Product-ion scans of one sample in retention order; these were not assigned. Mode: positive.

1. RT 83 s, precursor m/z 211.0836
strong (>30%): 168.066 196.060
medium (5-30%): 169.071 183.089 171.107 140.046 164.049 197.066 66.094 171.053 182.077 91.012 126.039 155.055 196.915 143.003 168.095 167.057 142.063 184.095 192.071 179.056 102.028 69.931 152.045
weak (<5%): 104.044 180.052 97.090

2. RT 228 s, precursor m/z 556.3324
strong (>30%): 213.084 326.171
medium (5-30%): 185.088 439.247 443.243 298.173 229.114 86.093 183.145 135.044 206.105 242.178 246.257 201.118 177.056 143.024 409.719 137.068 200.133 445.252 162.053 233.104 280.160 327.171 349.213 211.138 336.970 98.054

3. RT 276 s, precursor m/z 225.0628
strong (>30%): 179.058 152.048
medium (5-30%): 180.064 197.069 170.058 153.044 207.051 171.053 181.059 139.821 129.049 154.061 156.151 181.086 182.075 208.048
weak (<5%): 126.032 151.058 141.954 178.102 124.023 209.052 181.226

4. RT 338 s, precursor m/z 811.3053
strong (>30%): 425.133
medium (5-30%): 427.140 426.142 472.192 630.012 249.179 475.156 409.149 654.771 229.115 471.290 362.139 416.774 641.984 367.226 733.033 326.111 437.164 410.166 425.763 162.056 222.955 473.208 629.808 698.896 177.053 448.328 521.114

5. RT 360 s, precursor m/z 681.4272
strong (>30%): 352.207
medium (5-30%): 353.210 413.057 679.447 479.177 291.132 268.194 394.046 530.981 483.093 660.792 458.742 570.019 392.721 409.043 479.038 184.065 353.266 428.907 277.169 200.102 537.307 489.243 252.106 403.066 439.186 581.084 266.894

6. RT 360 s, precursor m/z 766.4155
strong (>30%): 437.195 438.198
medium (5-30%): 439.197 352.201 409.176 365.354 563.418 364.086 370.866 620.825 435.959
weak (<5%): 421.234 438.270 140.992 185.075 141.975 611.779 353.214 485.968 455.262 486.143 617.200 764.329 184.071 727.516 404.129

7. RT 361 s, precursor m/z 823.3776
strong (>30%): 437.191 438.195
medium (5-30%): 119.083 171.115 775.626 375.963 295.021 750.852 603.722 306.282 616.247 425.017 439.197 314.886 410.036 148.959 729.436 121.010 166.161 416.223 589.505 548.791 440.216 655.055 453.190 796.353 440.829 216.868

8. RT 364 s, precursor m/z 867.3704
strong (>30%): 453.165
medium (5-30%): 454.169 455.166

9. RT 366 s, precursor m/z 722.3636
strong (>30%): 437.192
medium (5-30%): 438.196 578.526 577.520 439.194 138.047
weak (<5%): 164.798 573.070 359.258 456.208 247.109 353.083 124.997 147.063 192.104 380.014 444.946 542.499

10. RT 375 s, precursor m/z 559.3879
strong (>30%): 272.199 288.193 270.184 289.197
medium (5-30%): 273.203 271.188
weak (<5%): 144.168 184.076 270.115

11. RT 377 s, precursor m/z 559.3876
strong (>30%): 288.193 272.198 270.183
medium (5-30%): 273.202 289.198 271.187 290.198 274.200
weak (<5%): 272.251

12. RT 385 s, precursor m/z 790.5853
strong (>30%): 184.071 117.088 605.548 175.132
medium (5-30%): 349.259 790.583 233.171 773.586 535.117 186.070 606.551 158.030 118.946 607.557 117.109 140.061 86.094 98.985 492.948 184.103 398.046 491.144 185.072 291.227 623.032 164.000 176.131 264.296

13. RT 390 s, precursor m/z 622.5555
strong (>30%): 322.270 323.277
medium (5-30%): 339.291 165.110 283.014 334.180 348.834 323.328 398.275 602.448 312.195 234.177 321.842 355.066 357.155 185.083 351.211 361.002 324.292 326.194 424.771 413.146 263.917 283.975 156.059 313.198 282.279 286.194

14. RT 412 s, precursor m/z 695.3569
strong (>30%): 525.227 695.361 526.228
medium (5-30%): 527.224 215.102 463.212 106.999 138.136 184.068 135.111 251.048 524.265 144.061 211.133 523.996 307.219 171.133 315.268 456.294 203.023 525.307 551.515 161.124 632.340 271.113 381.313 540.233 545.142

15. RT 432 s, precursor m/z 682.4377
strong (>30%): 185.151 153.126 171.136 85.025 129.052 239.093 167.142 275.110 213.071
medium (5-30%): 373.292 135.113 186.158 111.044 147.062 258.105 153.053 145.046 355.282 395.263 168.148 293.119 157.048 159.056 182.158 149.128 89.057 135.049 183.063

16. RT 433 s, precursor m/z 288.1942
strong (>30%): 288.195 175.060 186.055 147.065
medium (5-30%): 146.057 176.068 189.072 112.110 218.867 130.075 86.057 54.072 170.056 183.066 93.054 143.070 159.072 188.054 146.905 202.081 142.063 184.073 188.072 202.110 148.078 149.062 159.009 207.055

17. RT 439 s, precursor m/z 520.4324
strong (>30%): 184.071 242.283 243.287
medium (5-30%): 356.975 111.878 97.066 349.346 122.067 85.099 105.069 297.190 126.104 98.982 339.093 119.044 127.146 324.003 95.080 245.144 315.246 242.156 183.795 477.212 249.098 163.077 459.300 153.135 85.027

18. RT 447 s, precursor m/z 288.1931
strong (>30%): 175.059 188.068 288.193 186.055
medium (5-30%): 176.063 159.062 189.075 202.082 200.072 190.087 146.058 147.064 156.076 286.176 209.116 160.080 107.077 136.141 172.067 186.079 186.172 184.070 83.068 146.076 286.230 132.043 141.814 163.052

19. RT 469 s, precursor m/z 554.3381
strong (>30%): 211.128 554.334 369.336 357.184 407.279 216.923 533.466 187.058 313.309
medium (5-30%): 295.291 473.917 179.149 181.142 98.093 140.068 172.024 372.747 528.345 358.189 408.268 169.049 191.994 276.973 466.238 138.131 301.158 433.079 508.279

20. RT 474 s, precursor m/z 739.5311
strong (>30%): 381.259 382.260
medium (5-30%): 164.007 184.070 600.505 120.965 697.466 381.318 698.480 383.266 697.506 172.143
weak (<5%): 211.130 112.084 315.772 185.079 404.252 577.518 736.483 597.486

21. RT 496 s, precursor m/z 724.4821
strong (>30%): 184.071 666.478 579.529 542.485
medium (5-30%): 200.170 146.980 685.429 163.143 721.501 199.167 580.522 415.340 217.177 70.061 267.859 275.113 121.094 133.082 129.053 637.790 461.266 181.161 186.069 607.450 151.110 217.096 341.319 211.067

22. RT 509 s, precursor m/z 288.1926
strong (>30%): 175.059 288.195 186.053 188.067
medium (5-30%): 147.066 146.058 187.062 286.178 158.054 176.062 191.160 91.052 198.092 157.106 54.964 170.998 166.092 104.041 119.072 133.048 177.217 132.055 132.080 134.849 130.063 230.118 97.062 137.093

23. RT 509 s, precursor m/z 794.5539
strong (>30%): 535.432 184.071 617.518 606.551 605.548 186.072
medium (5-30%): 277.217 536.440 483.302 636.411 657.577 758.532 95.084 658.565 790.565 619.521 603.531 495.415 654.551 93.065 551.780 161.133 193.092 436.511 492.338 177.125 341.311 602.130

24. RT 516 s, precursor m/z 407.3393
strong (>30%): 407.340
medium (5-30%): 182.082 195.089 184.073
weak (<5%): 86.094 124.997 324.698 107.081 81.065 249.257 238.863 337.170 176.160 321.232 189.009 279.194 141.999 168.852 241.028 82.062 178.059 215.955 346.727 91.051 97.066 153.125 375.342 398.167

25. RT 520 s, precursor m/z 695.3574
strong (>30%): 659.285 637.304 581.243 551.503 638.307
medium (5-30%): 184.068 552.506 660.291 582.253 525.179 659.389 95.079 81.069 660.552 151.141 469.139 282.272 692.520 177.103 639.304 109.099 637.394 179.181 296.273 516.875 652.286 124.118 376.816

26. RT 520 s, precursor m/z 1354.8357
strong (>30%): 718.539 719.538 577.517
medium (5-30%): 578.519 720.552 575.499 716.517 719.255 788.608 637.302 717.523 659.289 660.291 717.261 786.606 717.658 642.594 720.602 340.286 577.596 715.554
weak (<5%): 655.367 782.545 723.227 722.589 782.555 454.287 719.618

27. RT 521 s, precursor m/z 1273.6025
strong (>30%): 637.304 638.307
medium (5-30%): 639.312 581.243
weak (<5%): 815.507 810.593 635.643

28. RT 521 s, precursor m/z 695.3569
strong (>30%): 659.283 637.307 581.242 551.507 552.506
medium (5-30%): 525.182 184.072 693.405 639.307 582.245 282.275 393.081 638.303 95.081 185.075 369.221 383.136 583.249 580.945 677.743 547.339 239.235 251.198 524.355 578.537 117.091 373.754 123.117

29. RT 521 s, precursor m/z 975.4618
strong (>30%): 637.304 659.283 638.309
medium (5-30%): 337.103 660.293 654.337 581.243 339.256 661.308 617.500 639.313 335.242 342.301 337.163 340.192 662.280 655.338 655.391 336.194 659.346 657.378 637.437 695.846 443.308 617.590 659.832 335.184 336.346

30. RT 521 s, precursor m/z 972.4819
strong (>30%): 637.304 638.314 654.331 333.238 655.333
medium (5-30%): 659.288 660.292 334.244 335.222 335.252 331.218 281.125 336.095 339.237 211.049 631.515 526.780 615.911 99.074 367.142 297.091 379.270 719.223 332.170 337.101 338.117 486.893 208.122

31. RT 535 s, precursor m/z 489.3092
strong (>30%): 489.309
medium (5-30%): 182.195 154.078 95.084 89.055 311.305 394.258 307.110 470.340 320.257 265.065 257.284 265.246 479.464 202.041 362.691 429.281 175.093 357.290 200.094 376.321 413.328 310.208 423.346 323.102 364.196 487.331
weak (<5%): 195.122

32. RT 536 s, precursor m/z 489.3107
strong (>30%): 489.310
medium (5-30%): 388.328 98.981 366.293 346.276 202.055 302.253 211.188 213.099 184.076 225.259 378.163 416.348 211.075 175.083 201.040 419.669 102.069 419.335 487.432 260.163 261.035 350.268 483.656 153.063 323.263 265.045 487.358

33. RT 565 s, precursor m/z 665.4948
strong (>30%): 665.498
medium (5-30%): 663.478 265.267 551.323 264.264 353.225 495.264 522.509 340.361 521.523 311.307 157.119 494.900 497.255 309.166 496.266 499.386 252.270 354.240 197.085 320.151 121.100 271.217 283.255 409.260 440.208 117.042 281.270

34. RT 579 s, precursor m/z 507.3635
strong (>30%): 507.363
medium (5-30%): 195.100 313.272 333.196 259.825 480.448 445.877 197.005 268.259 505.339 174.153 221.122 257.242 251.122 158.060 179.088 315.271 341.295 411.297 95.081 282.019 419.303 132.097 314.276 320.286 393.217 404.368 242.200

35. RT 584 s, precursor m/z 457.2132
strong (>30%): 246.099 247.103
medium (5-30%): 170.068 142.002 142.063 246.137 165.982 132.046 368.127 168.077 454.241 143.056 341.162 185.110 454.364 393.147 245.088 352.326 160.072 105.065 423.167 141.042 219.090 220.089 209.079 441.180 166.067 196.083

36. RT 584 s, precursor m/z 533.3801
strong (>30%): 533.382
medium (5-30%): 264.268 390.192 221.115 70.989 175.109 99.078 222.116 257.243 491.361 531.435 282.278 231.157 334.802 265.269 263.098 299.154 305.104 230.260 355.190 266.274 252.261 270.168 452.493 530.519 152.997 273.113 277.136

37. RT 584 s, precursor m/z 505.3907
strong (>30%): 505.394 503.277 177.117 222.135 313.273 168.060 314.269 133.081 166.087 382.724 103.073 297.091 196.101 422.235 468.381 333.186 442.246 164.097 334.297 503.460 167.088 117.089 487.411 229.140 350.306 369.359 467.382 469.424

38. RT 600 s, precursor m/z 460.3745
strong (>30%): 460.375 418.323
medium (5-30%): 299.150 175.064 149.115 419.328 89.055 242.277 159.005 434.466 137.098 219.136 121.063 380.315 101.077 419.214 451.346 152.037 395.910 422.267 291.121 458.274 415.290 295.219 442.420 170.076
weak (<5%): 278.169 454.697

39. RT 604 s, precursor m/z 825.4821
strong (>30%): 184.071 305.981 306.971
medium (5-30%): 264.266 825.491 762.508 193.195 157.099 648.190 618.510 211.894 264.299 265.266 685.638 120.124 392.127 535.384 303.984 104.103 277.216 678.686 709.469 87.095 146.984 253.263 347.243 551.513 331.121

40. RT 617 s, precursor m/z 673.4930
strong (>30%): 671.480 673.500
medium (5-30%): 157.126 319.221 101.095 670.468 439.002 81.024 295.185 99.076 87.044 115.068 117.088 340.292 159.133 266.173 671.620 269.174 285.269 123.863 235.175 610.363 133.085 135.115 338.098 282.275 292.316 235.239

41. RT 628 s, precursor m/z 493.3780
strong (>30%): 405.324 433.321 406.328 451.327
medium (5-30%): 253.038 452.329 365.169 434.323 454.323 309.105 177.914 407.329 405.378 216.172 171.154 133.062 148.119 275.266 292.307 195.170 207.126 109.105 405.223 291.804 195.109 141.075 147.121 382.373

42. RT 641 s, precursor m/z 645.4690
strong (>30%): 645.468
medium (5-30%): 643.521 313.266 259.230 391.239 193.081 117.031 190.924 336.270 231.157 249.227 317.286 467.384 311.134 294.124 322.270 461.305 109.097 368.248 389.227 314.272 335.210 441.381 155.082 177.109 208.125 327.203 293.206

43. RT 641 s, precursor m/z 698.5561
strong (>30%): 184.071
medium (5-30%): 260.168 85.099 625.384 248.248 264.124 599.490 324.097 93.068 502.367 410.331 55.035 371.239 264.263 346.247 495.272 52.951 175.129 213.137 380.355 694.638 335.257 197.116 252.264 520.486 579.513 203.179 204.118

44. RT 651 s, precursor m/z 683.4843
strong (>30%): 615.494 617.505
medium (5-30%): 616.499 607.398 681.381 551.331 150.109 608.401 619.568 90.973 663.457 298.271 127.072 337.353 177.117 553.360 617.185 145.079 387.190 606.118 618.509 680.495 340.284 359.262 601.614 540.996 554.291 666.641

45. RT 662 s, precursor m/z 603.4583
strong (>30%): 603.460
medium (5-30%): 601.530 207.097 285.236 221.148 338.153 121.061 177.124 558.168 237.137 119.081 347.232 268.937 477.295 123.090 330.990 249.157 418.692 238.182 600.464 230.094 298.027 313.178 427.299 475.338 319.223 473.800 208.102

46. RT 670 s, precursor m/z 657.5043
strong (>30%): 657.510 655.486
medium (5-30%): 280.266 351.289 337.284 439.232 335.250 469.169 328.780 592.511 251.785 300.286 109.101 134.091 487.200 295.213 177.109 194.121 249.123 308.918 589.534 133.083 588.547 194.188 276.154 283.255 462.258 336.264

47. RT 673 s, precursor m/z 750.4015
strong (>30%): 709.380 711.372 710.378 712.383 615.487
medium (5-30%): 748.625 175.127 748.491 666.460 341.301 455.367 101.057 422.283 693.330 611.999 709.537 713.378 184.071 439.186 117.089 465.417 605.550 606.548 227.220 228.267 233.178 380.219 111.112

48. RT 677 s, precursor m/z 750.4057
strong (>30%): 709.378 710.382 711.381
medium (5-30%): 712.385 184.073 709.516 616.562 164.009 606.563 747.490 605.550 615.482 233.174 206.146 203.120 607.562 746.583 490.290 748.545 117.096 291.223 711.498 157.024 748.619 157.985 709.244 334.348 748.495

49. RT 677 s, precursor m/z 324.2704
strong (>30%): 324.269
medium (5-30%): 113.022 99.013 168.083 117.070 140.061 199.114 224.153 124.083 112.023 231.127 244.004 149.966 239.184 240.125 248.744 236.098 227.092 126.039 154.069 167.085 157.099 223.178 244.122 187.095 267.189 254.172
weak (<5%): 202.763

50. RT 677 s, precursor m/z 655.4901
strong (>30%): 655.486
medium (5-30%): 588.537 135.118 341.301 67.957 589.526 343.199 134.105 216.105 261.218 282.276 308.346 359.368 373.234 243.203 383.327 355.276 81.065 137.133 336.248 375.243 109.097 111.122 652.667 80.953 227.193 319.224 264.270

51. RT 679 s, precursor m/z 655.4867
strong (>30%): 655.489 588.532
medium (5-30%): 589.524 339.280 301.293 641.506 343.232 223.092 351.250 169.124 634.657 294.206 277.213 317.215 180.143 133.085 163.110 341.301 358.317 318.268 340.182 653.383 621.524 94.933 338.270 374.232 443.195 508.423

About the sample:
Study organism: Homo sapiens
Acquired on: maXis
Preparation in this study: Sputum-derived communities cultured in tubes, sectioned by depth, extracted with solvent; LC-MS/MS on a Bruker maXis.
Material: sputum culture section
Dataset: 3D WinCF Tubes
Repository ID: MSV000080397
